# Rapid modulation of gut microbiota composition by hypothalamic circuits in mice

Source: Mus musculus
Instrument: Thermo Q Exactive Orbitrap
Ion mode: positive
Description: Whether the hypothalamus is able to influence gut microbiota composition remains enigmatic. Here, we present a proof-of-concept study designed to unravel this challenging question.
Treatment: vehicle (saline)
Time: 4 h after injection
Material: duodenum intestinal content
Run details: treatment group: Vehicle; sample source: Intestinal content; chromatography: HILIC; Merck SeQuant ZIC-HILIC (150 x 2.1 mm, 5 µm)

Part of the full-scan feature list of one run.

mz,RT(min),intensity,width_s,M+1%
106.0456,0.21,4.2e4,36,-
83.0398,0.27,1.8e5,20,-
84.0807,0.38,1.6e6,16,-
105.0423,0.38,1.1e6,13,-
64.0160,0.38,1.0e6,43,-
74.0964,0.38,9.0e5,10,-
79.9897,0.38,4.4e5,23,-
67.0418,0.38,2.8e5,39,-
96.0573,0.38,6.1e4,43,-
131.0814,0.38,4.6e4,33,-
744.5516,0.38,3.2e4,39,-
148.9933,0.48,2.0e5,36,-
355.3394,0.48,3.2e4,46,-
74.0964,0.54,1.0e6,29,-
105.0423,0.54,9.7e5,16,-
115.0695,0.54,2.7e5,26,-
121.9743,0.54,1.0e5,36,-
103.0947,0.54,3.5e4,49,-
122.0963,0.59,6.1e5,13,-
62.0603,0.59,2.3e5,46,-
105.0423,0.65,8.3e5,16,-
60.0810,0.65,3.0e5,26,-
768.5514,0.65,4.3e4,29,-
83.0517,0.65,4.0e4,43,-
87.0552,0.65,3.6e4,46,-
425.3366,0.65,3.1e4,43,-
298.2737,0.70,9.2e4,26,-
634.5398,0.87,1.0e6,13,-
337.2733,0.92,1.2e6,10,-
369.3512,0.92,1.2e6,17,32
372.3104,0.92,8.9e5,10,-
353.2682,0.92,7.8e5,10,-
355.2839,0.92,7.3e5,13,-
228.1957,0.92,5.2e5,17,-
388.3054,0.92,3.6e5,13,-
263.2368,0.92,2.9e5,10,-
279.2317,0.92,1.7e5,13,-
377.3220,0.92,1.1e5,20,-
331.2838,0.92,1.1e5,20,-
224.1856,0.98,1.2e6,23,-
180.1018,0.98,9.4e5,13,-
171.1492,0.98,7.9e5,17,-
355.2478,0.98,5.8e5,10,-
324.2894,0.98,5.5e5,13,-
339.2528,0.98,5.3e5,10,-
353.2321,0.98,4.7e5,10,-
139.1118,0.98,4.6e5,10,-
179.0638,0.98,4.5e5,17,-
300.2896,0.98,4.0e5,30,-
210.1125,0.98,4.0e5,17,-
357.2634,0.98,3.6e5,17,-
219.1743,0.98,3.1e5,7,-
335.2215,0.98,2.9e5,13,-
351.2166,0.98,2.9e5,13,-
388.2686,0.98,2.8e5,10,-
321.2422,0.98,2.5e5,13,-
370.2583,0.98,2.5e5,23,-
239.1641,0.98,2.1e5,13,-
251.1852,0.98,2.1e5,23,-
237.1484,0.98,2.1e5,17,-
326.3051,0.98,1.7e5,20,-
114.0550,0.98,1.6e5,23,-
265.1796,0.98,1.3e5,17,-
175.1317,0.98,7.9e4,30,-
512.3584,0.98,6.5e4,20,-
84.0807,1.03,2.1e6,13,-
426.3210,1.03,1.1e6,17,-
84.0574,1.03,1.1e6,17,-
300.2013,1.03,1.0e6,23,-
60.0447,1.03,9.7e5,13,-
256.1752,1.03,9.4e5,23,-
137.0458,1.03,8.7e5,13,-
291.1699,1.03,7.7e5,10,-
130.0499,1.03,6.3e5,13,-
229.1545,1.03,3.3e5,20,-
372.2486,1.03,3.0e5,10,-
115.0865,1.03,2.1e5,23,-
520.3312,1.03,1.9e5,17,-
283.1747,1.03,1.9e5,20,-
259.1648,1.03,1.9e5,10,-
480.2776,1.03,1.7e5,13,-
101.0709,1.03,1.3e5,75,-
173.0920,1.03,1.2e5,13,-
226.1647,1.03,9.0e4,27,-
102.0662,1.03,8.1e4,13,-
898.7832,1.03,5.2e4,17,-
210.1488,1.09,1.6e6,13,-
261.1265,1.09,1.5e6,13,25
219.0797,1.09,1.4e6,17,-
344.2275,1.09,7.0e5,17,18
239.1486,1.09,5.9e5,23,-
388.2538,1.09,4.7e5,23,-
413.2753,1.09,4.4e5,10,-
181.1334,1.09,3.8e5,20,-
208.1332,1.09,2.1e5,17,-
83.0804,1.09,2.0e5,20,-
223.1691,1.09,1.8e5,20,-
186.1487,1.09,1.7e5,27,-
399.2596,1.09,1.6e5,13,-
154.0862,1.09,1.4e5,49,-
284.1855,1.09,1.1e5,23,-
440.3367,1.09,9.5e4,33,-
473.2961,1.09,8.0e4,13,-
415.2548,1.09,7.1e4,13,-
409.3133,1.09,3.5e4,68,-
144.1019,1.14,9.9e5,13,-
151.0964,1.14,7.0e5,16,-
136.1121,1.14,4.8e5,10,-
300.1916,1.14,2.1e5,13,-
167.1178,1.14,8.7e4,20,-
222.1488,1.14,7.3e4,27,-
217.1181,1.20,5.9e5,16,-
355.2473,1.20,3.4e5,16,-
309.2420,1.20,3.4e5,23,-
337.2369,1.20,3.3e5,16,-
174.1276,1.20,2.6e5,20,-
357.2752,1.20,2.0e5,23,-
150.0913,1.20,1.6e5,10,-
128.1069,1.20,1.4e5,20,-
286.1759,1.20,1.2e5,13,-
348.1912,1.20,8.1e4,13,-
166.1225,1.20,7.8e4,13,-
123.0995,1.20,7.2e4,20,-
145.9855,1.20,6.1e4,20,-
142.1226,1.20,4.7e4,13,-
139.0502,1.20,4.5e4,16,-
533.3254,1.25,1.2e6,13,-
88.0393,1.25,9.3e5,23,-
373.2580,1.25,5.6e5,13,-
390.2844,1.25,5.4e5,13,-
60.0810,1.25,3.5e5,137,-
123.0848,1.25,3.2e5,32,-
62.0603,1.25,2.9e5,36,-
71.0604,1.25,2.8e5,10,-
114.0914,1.25,2.4e5,36,-
516.2983,1.25,2.0e5,29,-
88.1120,1.25,1.5e5,108,-
308.2217,1.25,1.5e5,10,-
170.1174,1.25,1.4e5,56,-
341.2067,1.25,1.4e5,13,-
130.0613,1.25,1.3e5,13,-
502.4978,1.25,9.6e4,33,-
294.2271,1.25,8.6e4,20,-
156.1019,1.25,6.8e4,36,-
76.0758,1.25,6.8e4,20,-
70.0652,1.25,6.7e4,13,-
236.1644,1.25,6.7e4,36,-
140.0818,1.25,5.2e4,20,-
388.2258,1.31,5.6e5,13,-
180.1017,1.31,5.0e5,13,-
164.0818,1.31,5.0e5,26,-
303.1692,1.31,4.8e5,13,-
158.0964,1.31,4.3e5,13,-
371.2425,1.31,3.2e5,16,-
228.1593,1.31,2.6e5,23,-
79.0411,1.31,2.4e5,23,-
302.1957,1.31,1.2e5,13,-
123.0653,1.31,1.1e5,29,-
214.1436,1.31,9.1e4,23,-
242.1384,1.36,2.1e6,13,-
188.0739,1.36,1.5e6,16,-
268.1540,1.36,6.5e5,16,-
174.1124,1.36,4.7e5,20,-
360.2120,1.36,4.1e5,32,-
305.1858,1.36,3.8e5,16,-
339.2526,1.36,2.6e5,16,-
296.1141,1.36,1.5e5,19,-
129.1020,1.36,1.4e5,46,-
181.0971,1.36,1.3e5,32,-
146.1175,1.36,6.7e4,30,-
212.1491,1.42,1.7e6,16,-
130.1590,1.42,1.7e6,124,-
104.0705,1.42,8.0e5,176,-
64.0160,1.42,5.7e5,13,-
105.0424,1.42,4.8e5,16,-
186.1124,1.42,4.3e5,10,-
346.1787,1.42,3.0e5,13,-
79.9898,1.42,2.7e5,22,-
256.1752,1.47,2.1e6,16,-
245.1494,1.47,2.0e6,26,-
239.1486,1.47,1.4e6,13,-
392.2175,1.47,9.3e5,16,-
332.1631,1.47,8.9e5,16,-
160.0967,1.47,8.7e5,16,-
424.3052,1.47,7.9e5,13,-
297.1444,1.47,7.5e5,13,-
258.1698,1.47,6.9e5,19,-
273.1805,1.47,5.2e5,13,-
445.2476,1.47,3.0e5,13,-
212.1280,1.47,2.4e5,16,-
473.2779,1.47,2.3e5,16,-
118.0651,1.47,2.0e5,16,-
321.1725,1.47,1.9e5,16,-
203.1389,1.47,1.3e5,23,-
158.0811,1.47,1.2e5,23,-
204.1230,1.47,9.6e4,23,-
167.0895,1.47,8.9e4,111,-
80.0492,1.52,1.8e6,13,-
356.2538,1.52,1.4e6,16,-
330.2455,1.52,9.1e5,13,-
112.0757,1.52,8.9e5,13,-
215.1388,1.52,8.1e5,13,-
115.0500,1.52,7.8e5,13,-
372.2484,1.52,7.4e5,16,-
455.3225,1.52,6.0e5,9,-
360.1942,1.52,4.4e5,16,-
146.0812,1.52,4.2e5,13,-
243.1699,1.52,3.0e5,23,-
96.0443,1.52,1.4e5,22,-
301.1756,1.52,1.4e5,13,-
314.2069,1.58,1.8e6,13,-
344.2273,1.58,1.7e6,9,-
132.0655,1.58,1.7e6,16,-
217.1181,1.58,1.2e6,19,-
260.1676,1.58,1.1e6,13,-
443.2860,1.58,8.9e5,13,-
376.2226,1.58,8.8e5,19,-
358.2329,1.58,7.6e5,13,23
231.1336,1.58,6.4e5,23,-
441.3067,1.58,5.5e5,16,-
534.3278,1.58,5.2e5,19,-
331.1568,1.58,4.8e5,13,-
439.2910,1.58,3.0e5,10,-
114.0550,1.58,2.9e5,23,-
473.2963,1.58,2.8e5,10,-
498.3279,1.58,2.7e5,10,-
274.1832,1.58,2.6e5,16,-
83.0399,1.58,2.4e5,78,-
374.2271,1.58,2.3e5,13,-
474.2807,1.58,2.0e5,23,-
169.0970,1.58,1.8e5,23,-
461.2421,1.58,9.7e4,16,-
156.0767,1.58,7.7e4,26,-
140.0705,1.58,6.7e4,19,-
131.1178,1.58,6.4e4,62,-
388.2536,1.63,1.5e6,13,18
302.1707,1.63,1.3e6,10,-
325.2117,1.63,1.2e6,13,-
377.2276,1.63,1.1e6,10,-
208.0637,1.63,6.6e5,10,-
152.1070,1.63,6.3e5,16,-
230.1649,1.63,5.9e5,10,-
406.2329,1.63,5.1e5,19,-
344.2172,1.63,4.9e5,16,-
285.0754,1.63,4.6e5,16,-
343.2417,1.63,3.8e5,19,-
126.0913,1.63,3.3e5,16,-
251.1639,1.63,2.2e5,19,-
83.0811,1.63,2.0e5,56,-
387.2231,1.63,1.7e5,26,-
135.1167,1.63,1.5e5,26,-
802.6756,1.63,1.0e5,10,-
274.1647,1.63,7.8e4,29,-
84.0663,1.63,7.5e4,85,-
340.0845,1.68,2.0e6,16,15
187.1077,1.68,1.7e6,13,-
357.1110,1.68,1.3e6,16,-
404.2274,1.68,8.2e5,10,-
718.5805,1.68,6.2e5,13,-
193.1587,1.68,5.6e5,19,-
202.1073,1.68,3.3e5,13,-
445.2649,1.68,2.4e5,13,-
223.1691,1.68,2.4e5,10,-
232.1365,1.68,2.2e5,20,-
299.1387,1.68,1.1e5,19,-
716.5669,1.74,1.3e6,10,-
256.1024,1.74,1.2e6,20,-
198.1124,1.74,3.1e5,13,-
373.2212,1.74,2.6e5,13,-
479.2493,1.74,2.5e5,16,-
448.2655,1.74,1.4e5,23,-
486.2376,1.79,1.6e6,10,-
432.2798,1.79,1.1e6,13,17
363.2121,1.79,1.0e6,13,-
484.3626,1.79,4.5e5,13,22
154.0498,1.85,1.7e6,13,-
178.0895,1.85,8.0e5,10,-
190.1072,1.85,6.8e5,13,-
227.1387,1.85,5.6e5,13,-
390.2350,1.85,5.5e5,16,-
136.0391,1.85,4.7e5,13,-
79.0291,1.85,4.5e5,124,-
184.0967,1.85,3.8e5,20,-
245.1494,1.85,3.5e5,13,-
372.1858,1.85,3.1e5,16,-
265.1543,1.85,1.7e5,16,-
314.1705,1.85,1.6e5,13,-
287.1597,1.85,1.4e5,16,-
446.2370,1.85,1.3e5,30,-
243.1337,1.85,8.1e4,16,-
502.4976,1.85,7.2e4,66,-
283.1648,1.85,6.6e4,23,-
168.1230,1.85,5.2e4,59,-
181.1335,1.85,5.1e4,46,-
226.1647,1.85,4.5e4,30,-
385.2439,1.90,1.8e6,13,20
308.0695,1.90,1.5e6,13,-
330.2018,1.90,1.3e6,13,13
263.1057,1.90,1.2e6,13,-
176.0375,1.90,1.0e6,13,-
114.0550,1.90,9.0e5,13,-
154.0615,1.90,8.2e5,13,-
434.2491,1.90,7.9e5,16,-
272.1310,1.90,7.7e5,13,-
295.0777,1.90,7.2e5,13,-
176.0916,1.90,6.0e5,10,-
247.1284,1.90,6.0e5,16,-
224.0763,1.90,5.9e5,13,-
290.1417,1.90,5.5e5,16,-
208.0459,1.90,5.2e5,20,-
473.2965,1.90,5.2e5,16,-
362.1737,1.90,4.4e5,23,18
443.2860,1.90,4.1e5,20,-
218.1208,1.90,3.8e5,10,-
377.2267,1.90,3.5e5,16,-
139.1190,1.90,3.4e5,26,-
416.2111,1.90,3.1e5,13,-
185.0919,1.90,3.1e5,16,-
413.2390,1.90,2.9e5,10,-
127.0866,1.90,2.4e5,16,-
124.1000,1.90,2.2e5,16,-
417.2157,1.90,2.0e5,20,-
390.1688,1.90,2.0e5,23,-
433.2108,1.90,1.8e5,10,-
142.1226,1.90,1.8e5,20,-
161.0919,1.90,1.7e5,13,-
512.3431,1.90,1.6e5,23,-
141.1134,1.90,1.5e5,52,-
471.2808,1.90,1.4e5,20,-
448.2525,1.90,1.4e5,20,-
208.1122,1.90,1.4e5,10,-
102.0549,1.90,1.4e5,16,-
245.1856,1.90,1.4e5,16,-
472.2219,1.90,1.3e5,20,-
231.1696,1.90,1.2e5,26,-
241.1180,1.90,1.1e5,20,-
155.0814,1.90,9.9e4,23,-
306.2786,1.90,8.2e4,257,-
131.0815,1.90,8.1e4,20,-
152.0818,1.90,6.2e4,124,-
286.1757,1.96,9.1e5,13,-
277.1213,1.96,8.1e5,16,16
217.0640,1.96,5.9e5,10,-
214.1072,1.96,5.7e5,13,-
72.0808,1.96,5.6e5,72,-
316.1862,1.96,5.5e5,10,-
328.1862,1.96,5.2e5,13,-
476.3060,1.96,5.0e5,13,-
360.2120,1.96,4.3e5,13,-
177.1637,1.96,4.3e5,10,-
88.0757,1.96,4.0e5,121,-
195.1743,1.96,3.8e5,10,-
259.1649,1.96,3.8e5,13,-
431.2316,1.96,3.5e5,13,-
528.3384,1.96,3.5e5,13,-
172.0967,1.96,3.2e5,16,-
196.0968,1.96,2.8e5,20,-
415.2546,1.96,2.7e5,26,-
405.1797,1.96,2.5e5,13,-
138.0913,1.96,2.5e5,101,-
213.1232,1.96,2.4e5,16,-
400.2632,1.96,2.2e5,16,-
501.3354,1.96,2.2e5,13,-
86.0963,1.96,2.1e5,65,-
255.1336,1.96,2.0e5,13,-
470.2962,1.96,2.0e5,13,-
459.2807,1.96,1.9e5,16,-
340.2224,1.96,1.8e5,13,-
122.0845,1.96,1.5e5,23,-
148.0426,1.96,1.5e5,23,-
166.1226,1.96,1.2e5,23,-
348.1580,1.96,1.2e5,26,-
372.2120,1.96,1.0e5,16,-
100.1120,1.96,1.0e5,89,-
70.0652,1.96,7.8e4,98,-
121.0509,2.01,1.7e6,10,-
417.2337,2.01,1.3e6,13,-
344.2175,2.01,1.1e6,13,-
429.2702,2.01,9.3e5,13,22
188.0739,2.01,7.2e5,13,-
123.0853,2.01,4.3e5,20,-
173.1284,2.01,3.0e5,10,-
298.1468,2.01,8.3e4,16,-
96.0574,2.01,6.4e4,85,-
298.0965,2.07,2.0e6,13,-
249.0901,2.07,1.3e6,13,-
497.3583,2.07,5.9e5,13,-
425.2389,2.07,5.5e5,13,-
844.6861,2.07,4.8e5,16,55
185.1284,2.07,3.8e5,16,-
480.3314,2.07,3.1e5,16,-
399.2235,2.07,2.4e5,13,-
155.1178,2.07,2.2e5,52,-
164.0375,2.07,1.6e5,49,-
816.6552,2.07,1.2e5,13,-
461.2714,2.12,1.3e6,13,-
669.4145,2.12,9.1e5,16,36
164.0738,2.12,6.9e5,13,-
342.2018,2.12,4.7e5,20,-
141.0038,2.12,4.0e5,13,-
